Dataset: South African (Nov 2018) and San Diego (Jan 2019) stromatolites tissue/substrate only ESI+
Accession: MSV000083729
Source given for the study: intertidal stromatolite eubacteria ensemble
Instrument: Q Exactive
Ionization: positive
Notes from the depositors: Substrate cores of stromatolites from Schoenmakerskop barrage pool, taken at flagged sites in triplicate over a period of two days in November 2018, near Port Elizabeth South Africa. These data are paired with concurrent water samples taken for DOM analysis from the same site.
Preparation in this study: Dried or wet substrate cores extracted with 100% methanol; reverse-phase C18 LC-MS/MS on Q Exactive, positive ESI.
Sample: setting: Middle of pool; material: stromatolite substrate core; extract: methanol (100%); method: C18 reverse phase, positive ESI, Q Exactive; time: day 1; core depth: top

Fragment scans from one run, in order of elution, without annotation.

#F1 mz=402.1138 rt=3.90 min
strong (>30%): 402.113 338.115
medium (5-30%): 339.122 311.092
weak (<5%): 89.981 196.049

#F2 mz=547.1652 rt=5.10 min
strong (>30%): 547.164 519.170 491.175
medium (5-30%): 398.143 397.134 490.167

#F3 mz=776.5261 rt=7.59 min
strong (>30%): 689.459
medium (5-30%): 349.198 776.524 461.251 702.486
weak (<5%): 184.073 113.060

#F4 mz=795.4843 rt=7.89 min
strong (>30%): 795.484 321.167
medium (5-30%): 184.074 661.383 488.745 516.424 692.631 261.844 145.136 376.213 341.102 237.264
weak (<5%): 103.003

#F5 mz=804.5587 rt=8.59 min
strong (>30%): 717.491 349.198
medium (5-30%): 461.250 804.558
weak (<5%): 730.522 474.284 236.148 85.028

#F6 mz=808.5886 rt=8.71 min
strong (>30%): 184.073
medium (5-30%): 808.588 236.149 776.567 86.096 146.982 500.394 125.000 625.515 482.383
weak (<5%): 749.506

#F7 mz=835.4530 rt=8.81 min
strong (>30%): 184.073 767.469
medium (5-30%): 489.247 185.077 86.097 519.294 125.000 193.927 219.096
weak (<5%): 135.828 85.028 273.987 102.052 91.864

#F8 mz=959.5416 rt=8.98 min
strong (>30%): 639.229 607.204 589.191
medium (5-30%): 444.212 621.216 681.243 563.215 507.222 579.207 649.230 535.215 520.200 443.204 547.184 576.207
weak (<5%): 521.201 575.209

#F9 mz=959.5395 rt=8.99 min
strong (>30%): 639.229 607.203 589.193
medium (5-30%): 621.221 681.238 444.214 563.216 579.210 649.223 535.217 545.207 507.225 565.193
weak (<5%): 520.196

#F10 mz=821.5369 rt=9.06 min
strong (>30%): 821.537 347.219
medium (5-30%): 497.309 565.300 184.073
weak (<5%): 342.301 85.028 131.859 130.964

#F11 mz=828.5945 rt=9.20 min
strong (>30%): 741.527
medium (5-30%): 347.219 828.599 459.275 113.060
weak (<5%): 227.224 91.870 485.575

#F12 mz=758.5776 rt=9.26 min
strong (>30%): 184.073
medium (5-30%): 86.097 671.520 758.582 125.000

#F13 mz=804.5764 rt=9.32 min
strong (>30%): 804.579
medium (5-30%): 184.073 520.364 100.112 599.932 137.958 91.054

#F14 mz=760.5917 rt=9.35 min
strong (>30%): 184.073
medium (5-30%): 86.096 673.533 125.000

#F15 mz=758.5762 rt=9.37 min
strong (>30%): 184.073
medium (5-30%): 671.523 758.586 86.097 125.000
weak (<5%): 684.559

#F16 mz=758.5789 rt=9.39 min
strong (>30%): 184.073
medium (5-30%): 671.518 86.096 758.587
weak (<5%): 684.558 125.000

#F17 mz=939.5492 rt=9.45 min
strong (>30%): 556.195 629.223
medium (5-30%): 497.183 569.202 661.255
weak (<5%): 497.248 597.199 753.491 768.282 517.266

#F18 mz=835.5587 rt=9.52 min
strong (>30%): 184.073 835.553
medium (5-30%): 817.540 86.097 185.076 125.000 347.220
weak (<5%): 797.467 546.439

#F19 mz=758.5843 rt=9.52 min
strong (>30%): 184.073 671.523
medium (5-30%): 758.592 86.097 684.554 125.000

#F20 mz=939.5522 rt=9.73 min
strong (>30%): 556.195 629.224
medium (5-30%): 497.178 661.255 556.281

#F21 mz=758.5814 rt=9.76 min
strong (>30%): 184.073 550.519
medium (5-30%): 671.521 306.316 758.588 86.096 324.325 568.524 684.553 244.227 125.000
weak (<5%): 197.055 203.127 81.070 344.929

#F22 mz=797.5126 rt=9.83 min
strong (>30%): 797.516 184.074
medium (5-30%): 519.295 195.003 185.077 331.651 491.260 81.070 695.699
weak (<5%): 232.888

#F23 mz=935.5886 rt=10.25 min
strong (>30%): 935.586 639.281 551.265
medium (5-30%): 451.251 519.236 536.241 553.280 537.248 475.214 597.270 465.228 437.232 423.218 657.290 463.212 495.274 479.244 523.265 608.257 565.241 509.259 494.267

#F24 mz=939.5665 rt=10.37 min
strong (>30%): 661.263 552.213 617.275 567.235 611.225
medium (5-30%): 643.258 602.250 585.249 657.344 629.234 587.227 601.240 485.231 524.220 570.217 405.137 526.233 552.130 541.259
weak (<5%): 624.907 537.184 433.081

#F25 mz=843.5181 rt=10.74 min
strong (>30%): 775.532
medium (5-30%): 497.307 519.289 509.027 752.880
weak (<5%): 99.998

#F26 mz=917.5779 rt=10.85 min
strong (>30%): 639.281 621.270 551.266 917.576
medium (5-30%): 519.239 638.274 561.250 536.241 565.243 458.209 579.262 899.569 533.252 451.250 589.242 537.252 485.198 530.229 463.213 475.213 578.254 590.253

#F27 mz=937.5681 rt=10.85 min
strong (>30%): 617.260
medium (5-30%): 529.246 557.241 585.234 895.560 589.268 297.159 544.231
weak (<5%): 298.167

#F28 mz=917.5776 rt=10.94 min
strong (>30%): 621.270 639.281
medium (5-30%): 917.578 551.267 458.210 561.250 579.258 899.565 590.251 589.244 519.239 638.274 533.256 623.245 578.250 565.245 485.193 530.230 502.237
weak (<5%): 518.230 545.251 536.241

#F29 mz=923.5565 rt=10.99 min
strong (>30%): 537.225 571.233
medium (5-30%): 613.240 645.270 923.566 740.886 849.627 408.346 285.705 419.675

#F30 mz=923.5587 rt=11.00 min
strong (>30%): 537.225
medium (5-30%): 571.231 645.268 923.555 613.247 527.201 803.120
weak (<5%): 396.688
